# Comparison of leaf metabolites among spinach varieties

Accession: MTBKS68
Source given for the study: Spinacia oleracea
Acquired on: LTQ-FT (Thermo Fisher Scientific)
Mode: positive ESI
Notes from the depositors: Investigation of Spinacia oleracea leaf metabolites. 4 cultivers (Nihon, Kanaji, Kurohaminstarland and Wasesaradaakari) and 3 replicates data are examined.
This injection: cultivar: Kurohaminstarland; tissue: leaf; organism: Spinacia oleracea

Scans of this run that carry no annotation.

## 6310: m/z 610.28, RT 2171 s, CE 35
(195.20, 16%);(196.21, 5%);(236.20, 8%);(237.31, 4%);(365.17, 10%);(366.15, 15%);(368.24, 8%);(369.20, 8%);(397.16, 63%);(398.21, 100%);(436.14, 10%);(437.23, 13%);(448.15, 60%);(449.18, 92%);(577.27, 7%);(578.30, 32%);(592.34, 6%)

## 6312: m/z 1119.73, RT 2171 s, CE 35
(486.41, 26%);(634.68, 23%);(806.82, 43%);(848.44, 23%);(947.36, 37%);(957.30, 19%);(973.45, 51%);(1045.52, 40%);(1091.86, 100%)

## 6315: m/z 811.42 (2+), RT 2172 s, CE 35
(666.16, 13%);(666.92, 7%);(679.84, 13%);(680.45, 57%);(722.74, 16%);(727.57, 4%);(736.89, 100%);(737.88, 7%);(788.46, 19%);(793.90, 10%);(995.40, 4%);(1065.50, 4%);(1066.57, 7%);(1164.55, 8%);(1165.51, 18%);(1166.53, 7%);(1222.62, 10%)

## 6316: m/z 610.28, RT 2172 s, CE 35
(195.20, 13%);(196.16, 6%);(236.21, 6%);(237.18, 5%);(365.10, 7%);(366.25, 13%);(368.28, 6%);(369.30, 9%);(397.23, 47%);(398.32, 100%);(436.16, 7%);(437.22, 10%);(448.19, 52%);(449.23, 98%);(577.49, 8%);(578.23, 33%)

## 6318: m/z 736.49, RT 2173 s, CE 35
(595.35, 100%)

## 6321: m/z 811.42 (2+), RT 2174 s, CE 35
(666.16, 12%);(666.95, 6%);(679.77, 11%);(680.45, 46%);(722.74, 12%);(728.36, 4%);(736.75, 100%);(737.43, 30%);(788.53, 21%);(793.20, 7%);(794.03, 9%);(1065.37, 5%);(1066.44, 8%);(1164.61, 12%);(1165.54, 17%);(1166.49, 5%);(1221.44, 4%);(1222.45, 7%)

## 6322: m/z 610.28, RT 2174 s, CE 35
(195.17, 12%);(196.19, 8%);(236.21, 8%);(237.29, 4%);(366.28, 14%);(368.08, 6%);(369.29, 11%);(397.25, 53%);(398.27, 95%);(436.22, 6%);(437.13, 12%);(448.24, 47%);(449.21, 100%);(577.74, 12%);(578.36, 32%);(593.30, 4%)

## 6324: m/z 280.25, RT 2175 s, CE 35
(118.32, 17%);(244.11, 6%);(249.12, 100%)

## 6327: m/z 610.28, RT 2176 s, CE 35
(195.16, 18%);(196.25, 6%);(236.17, 7%);(365.17, 8%);(366.18, 12%);(368.30, 6%);(369.30, 11%);(397.21, 60%);(398.19, 97%);(436.16, 12%);(437.22, 14%);(448.24, 68%);(449.29, 100%);(577.50, 11%);(578.34, 33%);(592.20, 5%)

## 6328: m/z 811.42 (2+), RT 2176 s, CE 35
(666.17, 12%);(680.16, 34%);(680.81, 14%);(722.77, 14%);(723.49, 5%);(727.95, 4%);(736.92, 100%);(788.46, 17%);(793.53, 9%);(1066.43, 6%);(1164.46, 5%);(1165.48, 13%);(1166.55, 5%);(1222.57, 5%)

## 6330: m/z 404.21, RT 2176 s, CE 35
(386.23, 7%);(387.09, 100%)

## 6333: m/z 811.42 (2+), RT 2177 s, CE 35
(666.54, 13%);(680.18, 51%);(681.00, 15%);(722.78, 10%);(723.42, 4%);(728.00, 7%);(736.36, 16%);(737.00, 100%);(737.84, 5%);(788.28, 15%);(789.00, 10%);(793.69, 12%);(1065.45, 4%);(1066.51, 8%);(1164.50, 9%);(1165.51, 16%);(1166.51, 6%);(1222.61, 7%)

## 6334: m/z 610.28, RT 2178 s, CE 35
(195.07, 17%);(196.19, 7%);(236.16, 7%);(365.19, 12%);(366.29, 14%);(368.23, 8%);(369.18, 9%);(397.23, 72%);(398.22, 100%);(435.09, 5%);(436.17, 13%);(437.24, 16%);(448.22, 73%);(449.28, 100%);(577.35, 10%);(578.31, 41%);(592.10, 5%);(593.34, 4%)

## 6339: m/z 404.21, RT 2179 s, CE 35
(386.55, 25%);(387.18, 100%)

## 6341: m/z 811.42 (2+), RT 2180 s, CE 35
(666.26, 9%);(667.02, 5%);(680.37, 63%);(681.39, 4%);(722.75, 10%);(723.44, 5%);(728.14, 10%);(736.72, 100%);(737.48, 32%);(788.45, 25%);(793.65, 12%);(995.45, 5%);(1065.45, 4%);(1066.42, 8%);(1164.67, 11%);(1165.54, 16%);(1166.56, 5%);(1222.40, 8%);(1223.54, 5%)

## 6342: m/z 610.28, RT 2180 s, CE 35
(195.11, 20%);(196.13, 8%);(236.18, 5%);(365.11, 8%);(366.16, 11%);(368.15, 6%);(369.24, 7%);(397.21, 59%);(398.22, 100%);(435.21, 4%);(436.17, 8%);(437.24, 13%);(448.19, 51%);(449.19, 97%);(577.52, 7%);(578.27, 32%);(592.38, 4%);(593.28, 5%)

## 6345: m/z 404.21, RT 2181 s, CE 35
(369.21, 5%);(386.53, 36%);(387.18, 100%)

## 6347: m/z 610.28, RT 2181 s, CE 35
(195.13, 18%);(196.23, 6%);(236.33, 8%);(365.17, 9%);(366.26, 13%);(368.15, 7%);(369.15, 9%);(396.62, 4%);(397.22, 61%);(398.20, 97%);(435.25, 4%);(436.16, 9%);(437.21, 11%);(448.19, 72%);(449.28, 100%);(577.43, 13%);(578.37, 30%);(592.37, 4%)

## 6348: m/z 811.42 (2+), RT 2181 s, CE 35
(666.19, 14%);(666.90, 6%);(680.34, 78%);(681.37, 4%);(722.99, 17%);(727.66, 4%);(736.77, 100%);(737.45, 28%);(788.44, 29%);(793.56, 12%);(995.46, 4%);(1065.51, 4%);(1066.51, 6%);(1164.49, 8%);(1165.50, 23%);(1166.49, 7%);(1222.59, 8%)

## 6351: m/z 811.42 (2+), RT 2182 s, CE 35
(666.23, 12%);(666.96, 5%);(680.19, 48%);(680.95, 14%);(722.30, 4%);(723.03, 16%);(728.50, 4%);(736.78, 100%);(737.53, 30%);(788.45, 22%);(793.24, 4%);(793.86, 6%);(995.57, 4%);(1066.41, 9%);(1164.49, 9%);(1165.50, 19%);(1166.51, 5%);(1222.51, 9%)

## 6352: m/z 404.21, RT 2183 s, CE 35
(386.32, 16%);(387.10, 100%)

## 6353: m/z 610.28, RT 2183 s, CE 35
(195.17, 12%);(196.22, 5%);(236.19, 7%);(365.26, 6%);(366.30, 14%);(369.18, 9%);(397.28, 49%);(398.27, 95%);(436.07, 9%);(437.28, 13%);(448.13, 53%);(449.23, 100%);(577.56, 5%);(578.28, 25%)

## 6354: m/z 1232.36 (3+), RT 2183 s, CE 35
(584.20, 11%);(700.32, 6%);(701.22, 8%);(718.66, 23%);(725.91, 13%);(738.61, 5%);(848.31, 30%);(865.50, 32%);(945.52, 7%);(1003.52, 13%);(1007.04, 6%);(1077.45, 34%);(1086.87, 25%);(1092.67, 56%);(1193.68, 22%);(1211.24, 22%);(1212.24, 43%);(1274.34, 8%);(1307.89, 26%);(1366.49, 100%);(1368.46, 8%);(1416.06, 48%);(1419.80, 19%);(1489.20, 76%);(1490.18, 48%);(1542.22, 10%);(1561.93, 5%);(1590.70, 13%);(1595.23, 13%);(1638.29, 53%);(1639.15, 9%)

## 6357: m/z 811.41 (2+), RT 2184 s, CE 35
(666.53, 14%);(680.23, 55%);(680.96, 13%);(722.97, 13%);(728.00, 9%);(736.30, 12%);(736.97, 100%);(737.99, 5%);(788.43, 22%);(793.34, 5%);(794.03, 8%);(1065.42, 5%);(1066.38, 6%);(1164.73, 8%);(1165.52, 15%);(1166.47, 5%);(1222.56, 7%)

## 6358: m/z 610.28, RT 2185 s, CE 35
(195.16, 13%);(196.22, 6%);(236.26, 5%);(365.24, 7%);(366.29, 11%);(368.18, 7%);(369.25, 8%);(397.24, 52%);(398.22, 87%);(435.50, 4%);(436.36, 7%);(437.16, 12%);(448.16, 51%);(449.19, 100%);(578.22, 35%)

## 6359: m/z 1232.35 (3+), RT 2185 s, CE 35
(543.10, 12%);(544.36, 21%);(586.89, 9%);(701.23, 8%);(777.84, 6%);(795.16, 10%);(865.39, 25%);(908.52, 5%);(917.37, 10%);(964.36, 6%);(1008.69, 5%);(1079.56, 7%);(1086.63, 26%);(1092.83, 39%);(1103.10, 6%);(1175.52, 31%);(1182.83, 15%);(1211.39, 19%);(1212.78, 9%);(1251.16, 18%);(1262.01, 15%);(1307.37, 41%);(1366.31, 54%);(1366.95, 69%);(1367.88, 9%);(1374.97, 13%);(1415.89, 41%);(1416.92, 6%);(1489.21, 32%);(1489.97, 100%);(1490.74, 12%);(1493.48, 8%);(1546.17, 9%);(1629.26, 19%);(1629.92, 15%);(1638.79, 39%)

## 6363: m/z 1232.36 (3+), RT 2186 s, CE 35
(526.26, 12%);(587.97, 19%);(700.24, 11%);(701.03, 11%);(718.09, 11%);(840.44, 14%);(864.95, 31%);(888.95, 9%);(956.45, 20%);(987.34, 18%);(1024.13, 32%);(1048.14, 21%);(1076.94, 14%);(1086.50, 31%);(1092.57, 90%);(1135.60, 30%);(1142.11, 26%);(1179.72, 17%);(1192.86, 17%);(1206.52, 18%);(1211.93, 43%);(1273.00, 15%);(1274.70, 26%);(1308.32, 9%);(1357.38, 46%);(1366.47, 57%);(1367.18, 40%);(1368.29, 23%);(1416.38, 76%);(1416.98, 23%);(1489.64, 100%);(1563.94, 12%);(1580.95, 10%);(1637.77, 11%);(1638.62, 9%);(1642.98, 14%)

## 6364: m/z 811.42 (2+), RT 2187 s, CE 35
(666.20, 10%);(680.18, 36%);(680.86, 14%);(722.72, 9%);(736.93, 100%);(788.45, 18%);(793.91, 6%);(1066.42, 5%);(1164.46, 7%);(1165.48, 12%);(1166.46, 4%);(1222.49, 8%)

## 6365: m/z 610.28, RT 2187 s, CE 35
(195.15, 17%);(196.17, 6%);(236.17, 9%);(365.21, 11%);(366.18, 15%);(368.23, 10%);(369.30, 9%);(397.25, 66%);(398.24, 91%);(436.21, 10%);(437.16, 12%);(448.26, 72%);(449.20, 100%);(577.36, 10%);(578.22, 33%);(592.21, 4%);(593.28, 4%)

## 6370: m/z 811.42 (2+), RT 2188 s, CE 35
(666.23, 18%);(666.87, 4%);(680.30, 68%);(722.74, 17%);(723.35, 4%);(727.88, 6%);(728.71, 4%);(736.77, 100%);(737.43, 31%);(788.48, 24%);(793.64, 10%);(994.61, 4%);(1066.45, 8%);(1164.66, 11%);(1165.55, 20%);(1166.54, 7%);(1222.46, 9%)

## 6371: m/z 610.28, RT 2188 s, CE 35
(195.12, 16%);(196.19, 7%);(236.24, 9%);(337.23, 4%);(365.18, 8%);(366.26, 13%);(368.21, 8%);(369.24, 9%);(397.19, 63%);(398.22, 98%);(436.13, 8%);(437.21, 11%);(448.23, 76%);(449.23, 100%);(577.21, 5%);(578.28, 43%);(592.22, 5%)

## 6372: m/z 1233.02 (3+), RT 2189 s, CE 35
(464.40, 7%);(518.00, 7%);(690.13, 11%);(865.70, 15%);(923.45, 24%);(1084.66, 8%);(1086.70, 27%);(1087.77, 4%);(1092.52, 12%);(1126.64, 6%);(1142.10, 8%);(1182.86, 11%);(1194.52, 7%);(1211.51, 26%);(1212.30, 22%);(1271.96, 5%);(1274.34, 6%);(1366.55, 100%);(1367.35, 41%);(1416.73, 11%);(1418.34, 4%);(1419.08, 9%);(1431.53, 5%);(1465.74, 13%);(1489.34, 28%);(1489.96, 10%);(1527.71, 4%);(1580.77, 11%);(1585.40, 7%);(1629.08, 12%);(1629.91, 9%);(1637.83, 15%);(1638.62, 31%)

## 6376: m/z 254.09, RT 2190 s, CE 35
(129.20, 24%);(130.21, 7%);(151.20, 100%);(152.18, 41%);(167.25, 6%);(186.29, 9%);(226.24, 6%);(238.16, 12%);(239.06, 19%)

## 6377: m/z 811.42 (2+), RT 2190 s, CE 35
(666.38, 22%);(680.40, 86%);(681.41, 5%);(722.73, 17%);(723.45, 6%);(727.95, 6%);(736.76, 100%);(737.55, 31%);(788.46, 30%);(793.18, 5%);(793.98, 11%);(995.53, 4%);(1065.41, 5%);(1066.48, 8%);(1164.52, 11%);(1165.54, 21%);(1166.53, 7%);(1221.79, 4%);(1222.64, 7%)

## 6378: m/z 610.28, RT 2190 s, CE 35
(195.18, 15%);(196.13, 5%);(236.07, 5%);(237.05, 4%);(365.13, 9%);(366.19, 14%);(368.18, 9%);(369.24, 10%);(397.22, 52%);(398.25, 96%);(435.18, 5%);(436.10, 7%);(437.14, 12%);(448.25, 57%);(449.19, 100%);(578.24, 35%);(592.09, 4%);(593.17, 4%)

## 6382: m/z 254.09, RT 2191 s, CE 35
(103.33, 5%);(129.10, 13%);(151.10, 100%);(152.13, 33%);(179.24, 4%);(197.19, 8%);(198.17, 5%);(225.23, 13%);(238.07, 11%);(239.15, 9%)

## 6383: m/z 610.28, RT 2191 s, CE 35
(195.13, 18%);(236.15, 7%);(365.20, 8%);(366.17, 12%);(368.25, 8%);(369.26, 11%);(397.21, 45%);(398.21, 100%);(436.27, 8%);(437.25, 13%);(448.22, 58%);(449.23, 96%);(577.52, 11%);(578.34, 30%)

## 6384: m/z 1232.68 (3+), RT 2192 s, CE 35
(691.18, 6%);(700.49, 29%);(738.56, 6%);(837.49, 15%);(902.50, 6%);(946.13, 7%);(964.58, 8%);(1047.60, 17%);(1077.13, 16%);(1078.10, 4%);(1092.58, 27%);(1184.25, 7%);(1212.01, 8%);(1212.81, 16%);(1269.58, 5%);(1366.55, 100%);(1367.42, 10%);(1374.15, 6%);(1452.46, 5%);(1489.70, 60%);(1491.89, 6%);(1543.04, 9%);(1580.60, 15%);(1638.80, 64%)

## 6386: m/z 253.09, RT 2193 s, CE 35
(128.40, 5%);(129.28, 10%);(140.87, 5%);(151.23, 100%);(152.17, 14%);(190.33, 6%);(197.08, 12%);(225.24, 16%);(237.98, 21%)

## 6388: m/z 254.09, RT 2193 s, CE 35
(129.19, 6%);(130.21, 8%);(151.10, 100%);(152.20, 53%);(168.27, 5%);(185.14, 6%);(197.33, 6%);(238.21, 14%);(239.08, 23%)
